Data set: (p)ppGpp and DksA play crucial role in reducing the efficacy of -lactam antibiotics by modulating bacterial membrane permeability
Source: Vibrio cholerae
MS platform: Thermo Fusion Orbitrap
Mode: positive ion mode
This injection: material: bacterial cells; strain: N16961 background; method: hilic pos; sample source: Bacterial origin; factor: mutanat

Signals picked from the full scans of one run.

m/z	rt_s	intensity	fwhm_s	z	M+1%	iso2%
398.7568	473	9.8e3	30	-	-	-
364.8428	473	8.5e3	27	-	-	-
194.8729	473	8.4e3	41	-	-	-
148.0605	473	6.4e3	94	-	-	-
380.7908	473	6.2e3	30	-	-	-
402.7987	473	5.8e3	37	-	-	-
446.7627	473	5.7e3	34	-	-	-
247.1653	473	5.5e3	25	-	-	-
436.7308	473	4.7e3	23	-	-	-
646.6935	473	4.4e3	25	-	-	-
538.1626	473	4.4e3	11	-	-	-
374.7699	473	4.4e3	16	-	-	-
282.8397	475	2.0e4	50	-	-	-
234.8913	475	1.0e4	60	-	-	-
195.1226	475	8.6e3	7	-	-	-
322.8322	475	8.1e3	50	-	-	-
400.7543	475	7.8e3	35	-	-	-
586.7373	475	6.4e3	35	-	-	-
236.8835	475	6.1e3	35	-	-	-
169.0374	475	5.7e3	46	-	-	-
474.6868	475	5.2e3	12	-	-	-
496.7338	475	5.0e3	25	-	-	-
129.1023	475	4.8e3	21	-	-	-
524.7551	475	4.5e3	27	-	-	-
316.8112	476	1.9e4	37	-	-	-
130.1591	476	1.7e4	39	-	-	-
271.1307	476	1.3e4	152	-	-	-
210.8469	476	8.2e3	41	-	-	-
152.0918	476	6.7e3	7	-	-	-
544.7398	476	5.5e3	27	-	-	-
86.0602	476	4.4e3	25	-	-	-
162.8995	478	2.8e4	112	-	-	-
254.8365	478	9.6e3	99	-	-	-
482.7393	478	6.0e3	21	-	-	-
227.2230	478	5.8e3	64	-	-	-
376.7750	478	5.2e3	39	-	-	-
114.0663	478	4.7e3	135	-	-	-
276.8187	480	1.7e4	46	-	-	-
415.2116	480	1.4e4	101	-	-	-
260.8497	480	1.0e4	37	-	-	-
238.8626	480	1.0e4	48	-	-	-
111.0554	480	9.3e3	126	-	-	-
348.0704	480	7.1e3	59	-	-	-
377.2629	480	5.6e3	73	-	-	-
416.7283	480	5.5e3	34	-	-	-
560.7137	480	5.1e3	39	-	-	-
314.7924	480	5.0e3	34	-	-	-
338.7719	480	5.0e3	20	-	-	-
220.8574	480	4.8e3	41	-	-	-
96.9219	482	2.4e4	163	-	-	-
158.9220	482	1.5e4	99	-	-	-
218.8600	482	1.4e4	53	-	-	-
358.9801	482	1.3e4	161	-	-	-
334.7773	482	1.1e4	41	-	-	-
334.7824	482	1.0e4	48	-	-	-
354.7458	482	7.8e3	12	-	-	-
540.7293	482	4.6e3	14	-	-	-
460.7573	483	5.6e3	27	-	-	-
564.7555	483	5.6e3	32	-	-	-
476.7313	483	5.1e3	25	-	-	-
392.7414	483	5.0e3	39	-	-	-
316.8370	485	8.8e3	41	-	-	-
152.8883	485	8.2e3	39	-	-	-
276.2533	485	7.7e3	39	-	-	-
356.8296	485	6.5e3	43	-	-	-
472.6895	485	5.6e3	11	-	-	-
204.2264	485	5.5e3	57	-	-	-
284.8378	485	5.3e3	41	-	-	-
450.7075	485	5.0e3	39	-	-	-
514.7054	485	4.4e3	27	-	-	-
352.7484	487	1.4e4	39	-	-	-
350.7512	487	1.2e4	39	-	-	-
133.1336	487	9.5e3	30	-	-	-
328.7692	487	6.7e3	129	-	-	-
358.7697	487	6.6e3	151	-	-	-
562.7111	487	5.0e3	18	-	-	-
452.7048	487	4.6e3	30	-	-	-
358.8216	487	4.6e3	32	-	-	-
395.2926	487	4.5e3	23	-	-	-
376.2595	489	2.0e4	202	-	-	-
276.8238	489	8.5e3	44	-	-	-
270.8027	489	7.2e3	43	-	-	-
268.8055	489	6.7e3	74	-	-	-
502.7549	489	6.5e3	39	-	-	-
512.7079	489	6.2e3	12	-	-	-
374.7956	489	5.9e3	46	-	-	-
478.7286	489	5.5e3	48	-	-	-
434.7336	489	5.0e3	43	-	-	-
274.8265	491	1.8e4	122	-	-	-
410.7070	491	5.7e3	28	-	-	-
538.7317	491	5.0e3	35	-	-	-
215.2230	492	1.9e4	160	-	-	-
292.7926	492	1.5e4	99	-	-	-
332.7851	492	1.3e4	48	-	-	-
576.6876	492	4.8e3	27	-	-	-
160.1445	492	4.7e3	9	-	-	-
228.8130	492	4.6e3	41	-	-	-
112.0506	494	1.1e4	417	-	-	-
348.7591	494	1.0e4	129	-	-	-
195.1226	494	6.6e3	21	-	-	-
